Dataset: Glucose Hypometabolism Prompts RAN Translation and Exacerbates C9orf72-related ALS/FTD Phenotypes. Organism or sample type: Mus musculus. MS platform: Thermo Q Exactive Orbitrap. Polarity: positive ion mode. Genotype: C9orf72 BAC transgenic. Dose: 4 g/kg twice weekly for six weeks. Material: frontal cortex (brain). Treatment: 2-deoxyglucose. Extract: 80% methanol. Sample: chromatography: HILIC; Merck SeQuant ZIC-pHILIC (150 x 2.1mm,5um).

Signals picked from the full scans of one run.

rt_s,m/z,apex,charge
505,143.081,2.7e5,-
505,234.076,2.3e5,-
505,269.043,7.7e4,-
505,174.013,6.3e4,-
505,493.231,5.9e4,-
505,104.078,5.0e4,-
505,197.004,4.8e4,-
505,193.081,4.7e4,-
505,166.054,4.4e4,-
505,254.652,4.0e4,-
505,158.012,3.2e4,-
505,170.080,3.1e4,-
505,325.037,3.1e4,-
506,146.081,2.6e5,-
506,215.074,9.8e4,-
506,104.120,8.9e4,-
506,100.112,8.8e4,-
506,106.045,6.1e4,-
506,124.024,3.3e4,-
506,105.073,3.2e4,-
507,387.123,1.9e5,-
507,141.065,1.7e5,-
507,189.123,1.6e5,-
507,156.050,5.1e4,-
507,191.102,4.9e4,-
507,447.135,4.8e4,-
507,224.112,4.6e4,-
507,120.065,4.2e4,-
507,165.113,4.2e4,-
507,393.295,3.5e4,-
508,310.175,1.3e5,-
508,144.065,1.1e5,-
508,114.127,9.3e4,-
508,254.122,6.9e4,-
508,152.081,4.5e4,-
508,359.058,4.3e4,-
508,207.158,4.0e4,-
508,131.081,3.9e4,-
510,146.081,3.5e5,-
510,343.085,2.5e5,-
